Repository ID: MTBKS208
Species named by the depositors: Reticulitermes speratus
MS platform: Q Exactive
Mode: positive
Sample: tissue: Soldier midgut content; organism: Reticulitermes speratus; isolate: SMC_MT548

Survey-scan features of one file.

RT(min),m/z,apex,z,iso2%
10.07,320.8687,2.4e4,-,-
10.09,477.2234,4.5e4,-,-
10.09,371.1634,2.4e4,-,-
10.12,291.2318,3.6e4,-,-
10.12,513.8433,3.1e4,-,-
10.24,304.1760,2.7e4,-,-
10.24,354.9148,2.4e4,-,-
10.27,320.2561,5.1e4,-,-
10.27,349.8920,2.3e4,-,-
10.30,263.2369,5.1e4,-,-
10.30,343.3320,3.5e4,-,-
10.30,687.2018,2.5e4,-,-
10.33,304.2299,5.6e4,-,-
10.33,430.9851,2.9e4,-,-
10.33,346.9844,2.5e4,-,-
10.33,960.5937,2.3e4,-,-
10.33,468.8054,2.3e4,-,-
10.35,385.9909,2.5e4,-,-
10.37,426.3579,6.9e4,-,-
10.43,794.3246,3.1e4,-,-
10.46,480.2343,3.2e4,-,-
10.49,653.4151,3.0e4,-,-
10.49,784.4903,2.7e4,-,-
10.49,301.8913,2.3e4,-,-
10.51,316.9868,3.1e4,-,-
10.51,224.1518,2.6e4,-,-
10.54,288.9467,2.3e4,-,-
10.56,810.5573,3.4e4,-,-
10.60,328.9152,3.4e4,-,-
10.60,828.5167,2.8e4,-,-
10.62,281.2474,3.0e4,-,-
10.62,365.8665,2.3e4,-,-
10.65,766.5316,6.3e4,1,-
10.68,326.3781,3.0e4,-,-
10.68,253.9876,2.8e4,-,-
10.68,249.1848,2.7e4,-,-
10.71,304.2299,5.4e4,-,-
10.71,245.9450,3.0e4,-,-
10.71,276.9276,2.3e4,-,-
10.74,520.3393,9.3e4,1,-
10.74,426.3577,7.6e4,-,-
10.74,323.9317,2.8e4,-,-
10.74,325.0652,2.3e4,-,-
10.79,289.0627,8.1e4,-,-
10.79,722.5054,6.8e4,-,-
10.79,310.9777,2.8e4,-,-
10.79,240.9302,2.8e4,-,-
10.81,678.4794,9.7e4,1,-
10.81,556.2882,2.4e4,-,-
10.81,425.9146,2.4e4,-,-
10.85,397.3312,4.6e4,-,-
10.87,241.2035,2.3e4,-,-
10.90,512.3310,4.2e4,-,-
10.90,304.1900,2.7e4,-,-
10.90,297.2424,2.5e4,-,-
10.93,354.3365,3.3e4,-,-
10.93,335.2220,2.6e4,-,-
10.93,333.9744,2.6e4,-,-
10.93,362.8783,2.6e4,-,-
10.93,340.3937,2.4e4,-,-
10.99,634.4528,1.0e5,1,-
10.99,341.9046,2.6e4,-,-
10.99,660.2756,2.6e4,-,-
10.99,377.0185,2.4e4,-,-
11.02,295.0036,9.4e4,-,-
11.05,332.2794,4.3e4,-,-
11.05,502.2932,4.1e4,-,-
11.05,326.9198,2.3e4,-,-
11.08,590.4266,1.1e5,1,-
11.08,415.3418,5.7e4,-,-
11.08,437.3239,4.2e4,-,-
11.08,436.3421,3.3e4,-,-
11.08,262.1652,2.6e4,-,-
11.08,318.1912,2.5e4,-,-
11.10,373.2851,5.5e4,-,-
11.10,917.5725,2.6e4,-,-
11.15,366.8654,2.7e4,-,-
11.15,385.2199,2.4e4,-,-
11.15,304.2249,2.3e4,-,-
11.19,546.4006,1.1e5,1,-
11.22,478.2929,1.2e5,1,-
11.24,510.3273,3.3e4,-,-
11.24,306.9824,2.9e4,-,-
11.24,401.7636,2.8e4,-,-
11.24,355.1055,2.6e4,-,-
11.24,746.5620,2.5e4,-,-
11.27,328.9152,2.6e4,-,-
11.27,555.8545,2.5e4,-,-
11.31,502.3742,9.0e4,1,-
11.31,304.2299,5.5e4,-,-
11.34,380.9478,3.0e4,-,-
11.34,474.1357,2.3e4,-,-
11.37,429.2822,2.5e4,-,-
11.39,462.2590,5.2e4,-,-
11.39,828.5165,3.2e4,-,-
11.43,424.2812,3.2e4,-,-
11.43,264.9761,2.3e4,-,-
11.45,458.3479,6.6e4,-,-
11.45,318.1531,3.1e4,-,-
11.48,252.9797,4.5e4,-,-
11.51,279.0236,3.5e4,-,-
11.51,307.2558,2.6e4,-,-
11.51,223.0637,2.6e4,-,-
11.53,414.3215,3.7e4,-,-
11.53,482.2876,3.6e4,-,-
11.56,355.8768,2.5e4,-,-
11.56,326.9197,2.5e4,-,-
11.62,520.3380,8.1e4,-,-
11.62,429.2632,2.3e4,-,-
11.65,283.2057,7.7e4,-,-
11.68,392.9939,2.3e4,-,-
11.71,380.0166,2.5e4,-,-
11.76,327.9196,2.5e4,-,-
11.78,502.2929,4.4e4,-,-
11.78,339.0453,3.3e4,-,-
11.81,433.3062,4.3e4,-,-
11.81,357.2999,3.0e4,-,-
11.81,385.9909,2.5e4,-,-
11.84,236.9569,4.5e4,-,-
11.86,400.3420,6.8e4,-,-
11.86,790.5887,3.5e4,-,-
11.86,393.0658,3.0e4,-,-
11.88,480.2345,2.6e4,-,-
11.88,273.2210,2.5e4,-,-
11.92,425.9143,3.1e4,-,-
11.92,243.0428,2.7e4,-,-
11.95,402.3579,3.5e4,-,-
11.95,283.2253,2.4e4,-,-
11.98,552.2699,5.8e4,-,-
12.00,478.2932,8.4e4,1,-
12.00,338.9072,2.3e4,-,-
12.04,304.2665,5.6e4,-,-
12.04,262.1652,2.4e4,-,-
12.07,366.2640,1.0e5,1,-
12.07,387.1930,6.8e4,-,-
12.07,368.2197,6.2e4,-,-
12.07,261.2213,6.0e4,-,-
12.07,372.3473,5.7e4,-,-
12.07,429.2824,4.4e4,-,-
12.07,371.2194,4.0e4,-,-
12.07,304.3054,3.5e4,-,-
12.07,352.2459,3.4e4,-,-
12.07,424.3270,2.5e4,-,-
12.07,252.1465,2.3e4,-,-
12.10,357.2358,4.8e4,-,-
12.10,315.2316,3.1e4,-,-
12.10,274.0178,2.5e4,-,-
12.10,784.4906,2.4e4,-,-
12.13,288.9931,2.9e4,-,-
12.15,334.3105,5.8e4,-,-
12.15,687.2020,2.9e4,-,-
12.21,550.2179,2.7e4,-,-
12.21,513.8426,2.6e4,-,-
12.25,528.2701,9.8e4,-,-
12.25,272.0107,2.4e4,-,-
12.33,298.8775,2.5e4,-,-
12.35,251.1853,2.3e4,-,-
12.38,304.1929,2.9e4,-,-
12.38,274.0179,2.5e4,-,-
12.41,360.1918,2.6e4,-,-
12.43,659.5139,2.6e4,-,-
12.43,329.9183,2.3e4,-,-
12.43,433.8415,2.3e4,-,-
12.46,269.0631,5.0e4,-,-
12.46,555.3541,3.2e4,-,-
12.49,304.2340,3.5e4,-,-
12.49,304.3031,2.6e4,-,-
12.52,917.5733,2.7e4,-,-
12.55,304.2299,5.9e4,-,-
12.55,328.2846,3.5e4,-,-
12.55,249.9436,2.6e4,-,-
12.55,380.9478,2.6e4,-,-
12.55,247.0866,2.6e4,-,-
12.57,480.2340,3.3e4,-,-
12.57,335.2220,2.3e4,-,-
12.60,309.9482,3.3e4,-,-
12.60,401.7637,2.7e4,-,-
12.60,474.1356,2.5e4,-,-
12.62,676.2977,3.0e4,-,-
12.62,724.4397,2.8e4,-,-
12.62,332.0682,2.8e4,-,-
12.62,310.9775,2.5e4,-,-
12.66,524.3433,4.4e4,-,-
12.66,366.8656,2.8e4,-,-
12.68,529.2983,2.8e4,-,-
12.68,644.4947,2.6e4,-,-
12.71,512.3309,4.6e4,-,-
12.74,702.5364,4.9e4,-,-
12.74,273.2212,4.4e4,-,-
12.76,784.4901,3.2e4,-,-
12.76,255.2106,2.6e4,-,-
12.76,794.3247,2.5e4,-,-
12.79,395.3995,6.2e4,-,-
12.79,333.9744,2.6e4,-,-
12.82,600.4686,3.6e4,-,-
12.82,480.2340,2.6e4,-,-
12.82,307.0548,2.5e4,-,-
12.82,343.2842,2.4e4,-,-
12.85,332.2795,6.1e4,-,-
12.88,703.5396,2.3e4,-,-
